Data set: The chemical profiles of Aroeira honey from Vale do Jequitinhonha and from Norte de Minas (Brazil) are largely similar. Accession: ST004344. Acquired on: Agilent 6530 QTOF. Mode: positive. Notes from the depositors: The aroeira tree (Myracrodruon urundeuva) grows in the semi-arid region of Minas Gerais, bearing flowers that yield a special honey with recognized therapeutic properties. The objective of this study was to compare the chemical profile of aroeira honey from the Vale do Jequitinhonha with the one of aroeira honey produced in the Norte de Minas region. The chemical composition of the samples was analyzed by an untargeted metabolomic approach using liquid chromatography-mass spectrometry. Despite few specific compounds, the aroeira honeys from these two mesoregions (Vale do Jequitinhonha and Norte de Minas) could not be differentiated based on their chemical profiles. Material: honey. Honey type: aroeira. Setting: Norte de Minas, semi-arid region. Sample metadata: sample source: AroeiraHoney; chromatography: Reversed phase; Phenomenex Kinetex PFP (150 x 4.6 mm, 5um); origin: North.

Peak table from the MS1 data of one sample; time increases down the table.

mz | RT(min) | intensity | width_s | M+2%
140.957 | 6.24 | 1.6e3 | 10 | -
162.131 | 6.24 | 1.1e3 | 12 | -
350.121 | 6.25 | 3.7e3 | 5 | -
246.113 | 6.25 | 2.3e3 | 5 | -
248.150 | 6.25 | 1.1e3 | 9 | -
353.303 | 6.25 | 1.0e3 | 14 | -
244.098 | 6.26 | 1.9e3 | 3 | -
220.096 | 6.26 | 1.3e3 | 3 | -
136.075 | 6.26 | 1.3e3 | 4 | -
265.023 | 6.27 | 1.5e3 | 16 | -
174.091 | 6.27 | 1.3e3 | 7 | -
207.032 | 6.27 | 1.1e3 | 10 | -
178.124 | 6.27 | 1.2e3 | 5 | -
131.070 | 6.28 | 1.7e3 | 4 | -
143.073 | 6.28 | 1.6e3 | 4 | -
282.133 | 6.28 | 1.5e3 | 5 | -
153.041 | 6.28 | 1.4e3 | 3 | -
158.060 | 6.28 | 1.1e3 | 5 | -
115.054 | 6.30 | 1.3e3 | 5 | -
323.123 | 6.31 | 1.9e3 | 5 | -
152.981 | 6.31 | 1.5e3 | 39 | -
232.096 | 6.31 | 1.3e3 | 7 | -
104.009 | 6.33 | 1.0e3 | 5 | -
122.097 | 6.34 | 3.0e3 | 5 | -
122.968 | 6.34 | 1.7e3 | 8 | -
161.060 | 6.34 | 1.4e3 | 6 | -
109.943 | 6.34 | 1.4e3 | 2 | -
174.991 | 6.34 | 9.6e2 | 17 | -
196.131 | 6.37 | 3.2e3 | 5 | -
134.891 | 6.37 | 1.2e3 | 5 | -
369.276 | 6.37 | 1.0e3 | 3 | -
409.196 | 6.38 | 1.4e3 | 5 | -
472.152 | 6.38 | 9.8e2 | 3 | -
265.021 | 6.38 | 1.7e3 | 3 | -
126.968 | 6.40 | 1.3e3 | 16 | -
140.959 | 6.41 | 1.4e3 | 10 | -
175.919 | 6.43 | 1.2e3 | 9 | -
207.031 | 6.43 | 9.6e2 | 11 | -
114.128 | 6.43 | 2.2e3 | 5 | -
122.055 | 6.43 | 1.0e3 | 6 | -
254.995 | 6.43 | 9.8e2 | 11 | -
133.928 | 6.44 | 1.9e3 | 32 | -
121.030 | 6.45 | 1.8e3 | 14 | -
315.160 | 6.45 | 1.1e3 | 5 | -
251.167 | 6.46 | 1.0e3 | 14 | -
149.057 | 6.47 | 1.6e3 | 7 | -
141.002 | 6.48 | 1.3e3 | 11 | -
319.127 | 6.48 | 1.1e3 | 6 | -
365.106 | 6.49 | 1.6e3 | 11 | -
162.130 | 6.50 | 1.4e3 | 13 | -
441.802 | 6.50 | 1.0e3 | 10 | -
297.240 | 6.50 | 1.0e3 | 13 | -
107.072 | 6.50 | 9.6e2 | 9 | -
412.218 | 6.51 | 3.4e3 | 11 | -
248.147 | 6.51 | 1.3e3 | 6 | -
386.084 | 6.51 | 9.7e2 | 9 | -
178.123 | 6.52 | 1.6e3 | 19 | -
402.063 | 6.53 | 2.4e3 | 7 | -
332.113 | 6.53 | 1.4e3 | 4 | -
218.081 | 6.53 | 1.2e3 | 3 | -
353.297 | 6.53 | 1.1e3 | 4 | -
373.107 | 6.53 | 1.1e3 | 15 | -
220.096 | 6.53 | 1.1e3 | 11 | -
313.136 | 6.54 | 3.1e3 | 12 | -
162.091 | 6.54 | 2.8e3 | 10 | -
127.038 | 6.54 | 2.7e3 | 8 | -
652.244 | 6.54 | 1.7e3 | 8 | -
418.037 | 6.54 | 1.4e3 | 5 | -
388.077 | 6.54 | 1.1e3 | 5 | -
133.085 | 6.54 | 1.5e3 | 9 | -
247.113 | 6.54 | 1.1e3 | 4 | -
342.203 | 6.54 | 1.1e3 | 3 | -
112.040 | 6.54 | 1.1e3 | 11 | -
145.052 | 6.54 | 1.1e3 | 9 | -
424.046 | 6.54 | 9.8e2 | 5 | -
372.103 | 6.55 | 4.3e3 | 13 | -
276.055 | 6.55 | 2.0e3 | 12 | -
244.097 | 6.55 | 1.5e3 | 13 | -
150.093 | 6.55 | 1.2e3 | 5 | -
546.153 | 6.55 | 1.1e3 | 7 | -
141.958 | 6.56 | 1.4e3 | 13 | -
414.268 | 6.56 | 1.4e3 | 12 | -
146.115 | 6.56 | 9.9e2 | 3 | -
202.144 | 6.57 | 1.7e3 | 8 | -
464.062 | 6.57 | 1.6e3 | 10 | -
412.091 | 6.57 | 1.4e3 | 11 | -
143.060 | 6.57 | 1.3e3 | 18 | -
208.097 | 6.58 | 3.8e3 | 12 | 17
144.081 | 6.58 | 2.2e3 | 5 | -
222.114 | 6.58 | 2.0e3 | 6 | -
217.106 | 6.58 | 1.9e3 | 8 | -
280.118 | 6.58 | 1.9e3 | 5 | -
699.231 | 6.58 | 1.7e3 | 10 | -
109.029 | 6.58 | 1.4e3 | 13 | -
243.939 | 6.58 | 1.2e3 | 7 | -
204.104 | 6.58 | 1.2e3 | 6 | -
174.092 | 6.58 | 1.0e3 | 5 | -
246.113 | 6.59 | 3.7e3 | 15 | -
298.128 | 6.59 | 1.7e3 | 4 | -
709.191 | 6.59 | 1.4e3 | 8 | -
310.086 | 6.59 | 1.2e3 | 4 | -
501.159 | 6.59 | 2.3e3 | 4 | -
405.172 | 6.59 | 2.0e3 | 10 | -
268.119 | 6.59 | 1.9e3 | 6 | -
179.089 | 6.59 | 1.8e3 | 14 | -
368.096 | 6.59 | 1.2e3 | 9 | -
196.130 | 6.59 | 1.1e3 | 7 | -
230.082 | 6.59 | 1.1e3 | 3 | -
292.029 | 6.59 | 1.0e3 | 13 | -
529.152 | 6.60 | 3.8e3 | 4 | -
693.219 | 6.60 | 3.1e3 | 9 | -
109.057 | 6.60 | 1.4e3 | 6 | -
547.138 | 6.60 | 1.0e3 | 4 | -
332.111 | 6.61 | 3.0e3 | 7 | -
250.039 | 6.61 | 1.7e3 | 5 | -
553.150 | 6.61 | 1.3e3 | 8 | -
544.112 | 6.61 | 1.2e3 | 5 | -
731.169 | 6.61 | 1.2e3 | 11 | -
375.122 | 6.61 | 1.1e3 | 6 | -
752.148 | 6.61 | 1.1e3 | 6 | -
520.204 | 6.62 | 4.0e3 | 4 | -
353.133 | 6.62 | 2.8e3 | 5 | -
279.160 | 6.62 | 1.9e3 | 9 | -
701.215 | 6.62 | 1.6e3 | 4 | -
387.163 | 6.62 | 1.6e3 | 5 | -
234.062 | 6.62 | 1.3e3 | 5 | -
499.165 | 6.62 | 1.2e3 | 4 | -
299.115 | 6.62 | 1.2e3 | 14 | -
397.110 | 6.62 | 1.0e3 | 4 | -
723.195 | 6.62 | 1.0e3 | 3 | -
388.079 | 6.62 | 9.9e2 | 4 | -
331.103 | 6.62 | 9.6e2 | 3 | -
188.068 | 6.63 | 4.3e3 | 5 | -
148.076 | 6.63 | 4.0e3 | 5 | -
528.145 | 6.63 | 2.5e3 | 6 | -
385.086 | 6.63 | 2.4e3 | 3 | 39
518.212 | 6.63 | 2.2e3 | 4 | -
391.095 | 6.63 | 2.0e3 | 6 | -
556.170 | 6.63 | 1.6e3 | 4 | -
264.055 | 6.63 | 1.6e3 | 10 | -
382.059 | 6.63 | 1.5e3 | 11 | -
542.186 | 6.63 | 1.4e3 | 3 | -
715.197 | 6.63 | 1.3e3 | 10 | -
515.189 | 6.63 | 1.3e3 | 4 | -
257.980 | 6.63 | 1.2e3 | 5 | -
275.073 | 6.63 | 1.1e3 | 5 | -
101.039 | 6.63 | 1.1e3 | 6 | -
331.146 | 6.63 | 1.1e3 | 15 | -
730.163 | 6.63 | 1.1e3 | 7 | -
421.062 | 6.63 | 9.8e2 | 4 | -
451.112 | 6.63 | 9.5e2 | 4 | -
367.099 | 6.64 | 3.1e3 | 8 | -
255.982 | 6.64 | 3.0e3 | 6 | -
407.066 | 6.64 | 2.1e3 | 3 | -
553.144 | 6.64 | 1.3e3 | 6 | -
384.097 | 6.64 | 1.1e3 | 3 | -
572.139 | 6.64 | 1.0e3 | 4 | -
467.090 | 6.64 | 1.0e3 | 5 | -
375.126 | 6.64 | 1.0e3 | 4 | -
317.983 | 6.64 | 1.0e3 | 4 | -
517.181 | 6.64 | 1.0e3 | 5 | -
256.986 | 6.64 | 9.5e2 | 5 | -
454.171 | 6.65 | 1.0e3 | 7 | -
302.009 | 6.65 | 2.5e3 | 6 | -
493.204 | 6.65 | 1.0e3 | 5 | -
365.107 | 6.66 | 3.5e3 | 8 | -
117.058 | 6.66 | 1.4e3 | 8 | -
339.105 | 6.67 | 2.8e3 | 6 | -
202.098 | 6.67 | 1.6e3 | 3 | -
167.034 | 6.68 | 1.6e3 | 19 | -
321.138 | 6.68 | 1.6e3 | 3 | -
342.105 | 6.68 | 1.1e3 | 2 | -
137.965 | 6.69 | 1.6e3 | 10 | -
156.078 | 6.69 | 1.4e3 | 6 | -
274.110 | 6.69 | 9.5e2 | 9 | -
190.085 | 6.70 | 9.8e2 | 13 | -
140.959 | 6.70 | 1.1e3 | 5 | -
153.139 | 6.71 | 1.3e3 | 13 | -
366.211 | 6.72 | 1.5e3 | 4 | -
162.071 | 6.72 | 9.8e2 | 9 | -
242.100 | 6.73 | 3.5e3 | 5 | -
126.966 | 6.73 | 9.6e2 | 6 | -
220.118 | 6.74 | 4.3e3 | 4 | -
202.106 | 6.74 | 2.1e3 | 3 | -
221.121 | 6.74 | 1.4e3 | 3 | -
184.096 | 6.74 | 1.3e3 | 6 | -
216.122 | 6.74 | 1.0e3 | 13 | -
134.942 | 6.74 | 1.0e3 | 8 | -
249.043 | 6.74 | 9.6e2 | 5 | -
194.117 | 6.75 | 1.9e3 | 7 | -
141.002 | 6.75 | 1.2e3 | 33 | -
943.994 | 6.75 | 9.5e2 | 6 | -
104.008 | 6.75 | 1.0e3 | 7 | -
381.145 | 6.76 | 2.5e3 | 12 | -
124.960 | 6.76 | 1.1e3 | 3 | -
133.928 | 6.77 | 1.7e3 | 12 | -
166.959 | 6.77 | 1.3e3 | 4 | -
138.092 | 6.79 | 9.7e2 | 9 | -
106.972 | 6.80 | 1.0e3 | 9 | -
162.130 | 6.81 | 1.2e3 | 10 | -
